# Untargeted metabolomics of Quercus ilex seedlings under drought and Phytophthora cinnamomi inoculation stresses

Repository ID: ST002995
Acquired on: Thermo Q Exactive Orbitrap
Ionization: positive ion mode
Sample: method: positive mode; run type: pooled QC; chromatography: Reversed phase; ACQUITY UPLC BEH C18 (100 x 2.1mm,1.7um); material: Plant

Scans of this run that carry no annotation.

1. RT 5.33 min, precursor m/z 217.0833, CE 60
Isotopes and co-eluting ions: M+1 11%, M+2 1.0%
217.0851 / 999, 116.9717 / 843, 117.9795 / 632, 156.9749 / 587, 188.9244 / 545, 58.9427 / 439, 91.9376 / 368, 56.0705 / 366

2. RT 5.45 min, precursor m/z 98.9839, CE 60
98.9841 / 999, 80.9734 / 19, 62.9629 / 7

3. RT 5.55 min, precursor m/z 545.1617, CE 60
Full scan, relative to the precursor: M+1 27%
545.1617 / 999, 369.0108 / 14, 313.6641 / 14, 201.1096 / 12, 131.0488 / 11, 109.1010 / 10, 196.1295 / 10, 67.0542 / 9, 65.0441 / 9

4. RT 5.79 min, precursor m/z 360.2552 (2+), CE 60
114.0913 / 999, 351.7427 / 328, 79.0542 / 231, 69.0699 / 229, 96.0807 / 204, 295.2003 / 167, 606.4193 / 103, 360.2549 / 100, 303.7140 / 93, 571.3820 / 85, 228.1599 / 80, 352.2441 / 77, 584.4355 / 76, 91.0542 / 63, 493.3358 / 61, 567.4114 / 53, 588.4116 / 52, 97.0648 / 52, 458.2989 / 51, 697.5232 / 50, 227.1763 / 47, 209.1652 / 46, 113.1072 / 39, 132.1021 / 39, 115.0947 / 34, 92.0577 / 34, 67.0542 / 33, 95.0492 / 33, 351.2483 / 30, 698.5262 / 27, 471.3555 / 25, 625.0968 / 19, 607.4221 / 19, 442.9198 / 19, 86.0968 / 19, 295.7000 / 18

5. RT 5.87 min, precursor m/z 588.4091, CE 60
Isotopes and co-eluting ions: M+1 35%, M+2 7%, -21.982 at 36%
588.4095 / 999, 570.3993 / 12

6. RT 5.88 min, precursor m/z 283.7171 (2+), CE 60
114.0913 / 999, 96.0807 / 203, 69.0698 / 139, 79.0541 / 109, 113.1072 / 69, 209.1647 / 56, 322.2487 / 38, 453.3429 / 35, 115.0946 / 26, 97.0647 / 26, 435.3323 / 19, 228.1593 / 17, 340.2590 / 16, 227.1752 / 16, 68.0494 / 13, 226.1909 / 12, 67.0541 / 11

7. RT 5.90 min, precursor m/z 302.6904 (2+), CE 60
302.6909 / 999, 96.0807 / 154, 293.6857 / 131, 69.0698 / 84, 56.9648 / 66, 237.1436 / 61, 228.1384 / 53, 79.0542 / 38, 55.0544 / 35, 188.0594 / 32, 275.6734 / 31, 266.6701 / 30, 189.6065 / 28, 214.6323 / 28, 137.0593 / 28, 284.6797 / 28, 170.0490 / 27, 262.1698 / 26, 360.1970 / 22, 265.1216 / 20, 283.1330 / 20, 166.1590 / 19, 180.6009 / 19, 205.6265 / 19, 253.1638 / 18, 294.1873 / 17, 219.1322 / 17, 168.5832 / 16, 247.1118 / 16, 455.2676 / 15, 75.6722 / 15, 67.0541 / 14, 248.6641 / 14, 491.2882 / 14, 227.6458 / 14, 123.0436 / 13

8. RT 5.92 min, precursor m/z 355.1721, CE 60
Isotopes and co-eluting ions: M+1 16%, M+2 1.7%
355.1726 / 999, 201.0374 / 5

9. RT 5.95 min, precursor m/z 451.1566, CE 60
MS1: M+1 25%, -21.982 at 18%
451.1570 / 999, 319.0347 / 13, 93.0696 / 12, 289.0712 / 11, 91.0541 / 11, 137.0595 / 8, 79.0541 / 8, 169.0124 / 8, 121.1006 / 7, 67.0539 / 5

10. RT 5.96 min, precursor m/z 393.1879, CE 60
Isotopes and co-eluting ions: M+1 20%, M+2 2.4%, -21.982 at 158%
393.1883 / 999, 177.0907 / 10

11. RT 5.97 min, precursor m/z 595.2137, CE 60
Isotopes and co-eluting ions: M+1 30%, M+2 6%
595.2150 / 999, 398.1334 / 713, 368.1223 / 167, 380.1223 / 114, 399.1406 / 98, 175.0365 / 56, 189.0519 / 46, 383.1116 / 45, 349.1052 / 44, 565.2043 / 43, 411.1418 / 31, 367.1161 / 25, 397.1256 / 21, 353.0985 / 20, 547.1985 / 18, 177.0524 / 18, 369.1306 / 16, 91.0540 / 15, 141.9605 / 14, 350.1133 / 14, 439.0763 / 13, 89.0776 / 13, 107.0855 / 12

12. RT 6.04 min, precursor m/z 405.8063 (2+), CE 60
114.0913 / 999, 96.0806 / 198, 69.0698 / 157, 79.0541 / 110, 209.1649 / 70, 113.1072 / 59, 228.1592 / 50, 566.4278 / 46, 227.1752 / 33, 115.0946 / 33, 453.3430 / 31, 322.2485 / 29, 97.0647 / 29, 132.1019 / 24, 452.3589 / 22, 679.5121 / 21, 565.4436 / 19, 341.2427 / 18, 435.3333 / 18, 245.1854 / 15, 226.1911 / 15, 340.2577 / 12, 115.0753 / 12, 339.2753 / 12, 73.0647 / 11, 67.0542 / 10

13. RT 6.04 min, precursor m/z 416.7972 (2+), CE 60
114.0913 / 999, 351.7422 / 285, 408.2843 / 266, 416.7974 / 260, 69.0698 / 198, 79.0541 / 197, 96.0806 / 195, 360.2556 / 141, 606.4193 / 78, 408.7858 / 68, 407.7916 / 68, 295.2005 / 63, 93.0698 / 58, 719.5035 / 56, 571.3828 / 56, 228.1591 / 56, 227.1750 / 53, 352.2436 / 50, 303.7138 / 49, 121.1011 / 46, 97.0647 / 45, 588.4094 / 40, 209.1649 / 39, 493.3350 / 39, 113.1071 / 36, 701.4924 / 36, 351.2505 / 33, 132.1018 / 33, 167.0701 / 30, 115.0944 / 28, 95.0490 / 27, 105.0446 / 27, 67.0541 / 26, 68.0494 / 23, 360.7594 / 23, 91.0539 / 22

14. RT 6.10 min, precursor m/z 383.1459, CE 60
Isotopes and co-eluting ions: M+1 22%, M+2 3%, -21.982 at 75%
383.1516 / 999, 344.2526 / 151, 198.9184 / 148, 381.3603 / 143, 300.7617 / 140, 175.2062 / 137, 67.9950 / 117, 93.0699 / 116, 67.0543 / 111, 81.0338 / 108

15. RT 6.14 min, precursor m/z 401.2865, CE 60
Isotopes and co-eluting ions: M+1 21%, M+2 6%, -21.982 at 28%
401.2871 / 999, 56.9649 / 19, 273.0654 / 11, 330.1103 / 10, 93.0695 / 9, 91.0544 / 9, 195.0555 / 8, 303.1105 / 8, 119.0857 / 8, 127.0136 / 7, 79.0547 / 7, 105.0697 / 7, 116.0622 / 6, 92.8762 / 6

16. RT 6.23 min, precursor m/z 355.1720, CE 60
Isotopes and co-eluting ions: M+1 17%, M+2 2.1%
355.1727 / 999, 203.0524 / 23

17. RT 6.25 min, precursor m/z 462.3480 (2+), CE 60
114.0913 / 999, 96.0807 / 212, 69.0698 / 152, 79.0541 / 106, 228.1591 / 85, 209.1648 / 84, 113.1072 / 64, 565.4429 / 47, 227.1751 / 45, 566.4286 / 42, 115.0946 / 35, 679.5152 / 35, 341.2426 / 32, 453.3433 / 31, 322.2486 / 30, 97.0647 / 30, 678.5278 / 28, 452.3594 / 26, 132.1018 / 26, 435.3322 / 23, 245.1857 / 22, 226.1908 / 21, 340.2585 / 17, 339.2749 / 15, 115.0753 / 15, 792.5960 / 14, 548.4162 / 12, 67.0541 / 12, 567.4297 / 11, 73.0647 / 10

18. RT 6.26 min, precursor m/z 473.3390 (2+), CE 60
114.0913 / 999, 473.3395 / 463, 464.8266 / 229, 408.2843 / 224, 96.0807 / 217, 416.7975 / 200, 69.0698 / 168, 79.0541 / 163, 351.7425 / 129, 464.3345 / 92, 719.5042 / 88, 606.4187 / 76, 228.1591 / 69, 408.7853 / 66, 465.3297 / 60, 360.2546 / 58, 417.2973 / 57, 227.1751 / 55, 701.4926 / 55, 407.7921 / 52, 209.1644 / 44, 113.1072 / 43, 132.1017 / 40, 588.4098 / 39, 684.4658 / 37, 571.3821 / 36, 832.5869 / 32, 97.0648 / 29, 352.2429 / 28, 115.0949 / 24, 814.5783 / 24, 493.3354 / 24, 720.5074 / 23, 245.1866 / 22, 475.3289 / 22, 67.0541 / 22

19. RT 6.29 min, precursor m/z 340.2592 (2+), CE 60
114.0912 / 999, 96.0806 / 175, 69.0697 / 140, 79.0541 / 104, 209.1646 / 71, 113.1071 / 60, 322.2486 / 44, 566.4269 / 35, 453.3427 / 33, 435.3326 / 32, 115.0946 / 31, 228.1591 / 30, 436.3166 / 30, 97.0646 / 24, 226.1909 / 24, 227.1748 / 14, 548.4165 / 14, 340.2578 / 13, 68.0493 / 12

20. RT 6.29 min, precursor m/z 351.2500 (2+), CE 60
114.0913 / 999, 588.4093 / 180, 96.0806 / 162, 69.0698 / 144, 342.2447 / 128, 351.2478 / 120, 79.0541 / 110, 285.7026 / 70, 209.1647 / 44, 475.3245 / 43, 113.1072 / 40, 342.7417 / 40, 115.0946 / 29, 589.4109 / 28, 679.5118 / 28, 474.3415 / 27, 587.4250 / 26, 97.0647 / 24, 294.2160 / 22, 548.4169 / 20, 228.1594 / 17, 571.3818 / 16, 286.2020 / 14, 55.0543 / 13, 227.1749 / 11, 67.0541 / 11, 362.2386 / 11, 105.0447 / 11, 661.4976 / 11

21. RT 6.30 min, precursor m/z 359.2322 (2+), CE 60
359.2328 / 999, 96.0806 / 171, 69.0698 / 99, 293.6857 / 51, 56.9648 / 50, 237.1431 / 45, 79.0541 / 41, 228.1380 / 39, 114.0912 / 36, 170.0485 / 33, 350.2275 / 31, 188.0592 / 28, 180.6013 / 27, 265.1219 / 26, 283.1319 / 19, 275.6750 / 18, 189.6063 / 17, 55.0543 / 17, 284.6791 / 16, 214.6321 / 14, 89.8076 / 14, 113.1073 / 14, 378.2062 / 13, 282.1491 / 13, 67.0541 / 13, 266.6702 / 12, 219.1326 / 12, 342.1852 / 11, 142.0699 / 11, 236.6517 / 11, 262.1695 / 10, 223.0756 / 10, 209.1645 / 10, 227.6461 / 10, 168.0333 / 10, 166.1591 / 10

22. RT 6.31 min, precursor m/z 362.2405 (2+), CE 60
701.4932 / 999, 362.2410 / 399, 702.4963 / 259, 114.0913 / 37, 77.9445 / 30, 77.9393 / 27, 683.4807 / 24, 352.2385 / 21, 69.0698 / 16, 96.0807 / 13, 78.0514 / 13, 175.3707 / 12, 79.0539 / 10

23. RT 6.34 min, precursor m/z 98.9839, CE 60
98.9841 / 999, 80.9734 / 15, 62.9629 / 6

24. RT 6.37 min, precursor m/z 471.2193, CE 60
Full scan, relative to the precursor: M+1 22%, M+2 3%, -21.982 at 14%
471.2199 / 999, 386.1540 / 16, 91.0540 / 11, 71.0490 / 10, 165.0543 / 9, 145.0862 / 8, 147.0439 / 8, 105.0699 / 7, 85.0282 / 6, 127.0751 / 5, 313.3276 / 5

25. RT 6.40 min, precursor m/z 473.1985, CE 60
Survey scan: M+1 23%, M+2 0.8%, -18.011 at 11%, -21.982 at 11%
473.1979 / 999, 345.1508 / 10, 91.0543 / 9, 291.1056 / 8, 452.9196 / 7, 448.2798 / 7, 114.0911 / 7, 79.0538 / 6, 108.9772 / 6, 93.0699 / 5

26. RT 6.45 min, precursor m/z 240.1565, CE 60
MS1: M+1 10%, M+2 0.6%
240.1569 / 999, 208.1309 / 33, 55.9345 / 30, 137.9600 / 16, 81.0193 / 12

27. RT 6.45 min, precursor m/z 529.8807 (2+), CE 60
114.0912 / 999, 529.8811 / 623, 473.3391 / 244, 96.0806 / 233, 521.3696 / 194, 79.0541 / 164, 464.8268 / 156, 520.8758 / 122, 408.2847 / 103, 719.5031 / 99, 473.8416 / 82, 832.5877 / 80, 228.1591 / 74, 416.7969 / 69, 227.1748 / 68, 464.3342 / 66, 521.8714 / 63, 606.4202 / 59, 701.4924 / 57, 209.1648 / 55, 814.5798 / 43, 588.4109 / 42, 407.7913 / 41, 351.7425 / 38, 113.1071 / 38, 571.3831 / 36, 465.3283 / 36, 97.0646 / 32, 700.5101 / 32, 245.1856 / 32, 493.3345 / 30, 684.4725 / 28, 105.0446 / 27, 587.4294 / 27, 945.6700 / 27, 132.1017 / 24

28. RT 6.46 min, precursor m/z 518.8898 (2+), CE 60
114.0913 / 999, 96.0807 / 226, 228.1592 / 124, 209.1647 / 101, 79.0541 / 97, 113.1072 / 74, 678.5262 / 73, 227.1752 / 65, 341.2431 / 57, 566.4302 / 53, 565.4426 / 47, 679.5150 / 42, 322.2486 / 37, 115.0945 / 35, 791.6105 / 34, 792.6009 / 31, 452.3590 / 30, 97.0646 / 29, 245.1852 / 29, 132.1020 / 28, 226.1913 / 28, 453.3437 / 26, 340.2593 / 25, 115.0752 / 16, 358.2701 / 15, 435.3327 / 15, 548.4168 / 15, 105.0447 / 14, 131.0492 / 14, 339.2748 / 13, 454.3326 / 12, 137.0594 / 12, 697.5197 / 12, 95.0491 / 11, 661.5036 / 11, 73.0648 / 11

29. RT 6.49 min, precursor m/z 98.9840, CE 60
98.9841 / 999, 80.9734 / 17, 62.9630 / 7

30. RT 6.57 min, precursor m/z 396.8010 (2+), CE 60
114.0911 / 999, 96.0806 / 206, 69.0697 / 142, 79.0540 / 101, 209.1645 / 77, 113.1071 / 75, 228.1590 / 36, 322.2481 / 34, 226.1909 / 30, 115.0945 / 29, 435.3324 / 25, 97.0646 / 25, 566.4270 / 25, 453.3427 / 22, 227.1750 / 19, 548.4161 / 18, 436.3164 / 17, 452.3589 / 17, 341.2423 / 15, 679.5116 / 14, 549.4033 / 13, 387.7955 / 13, 339.2751 / 12, 67.0541 / 11, 68.0493 / 10
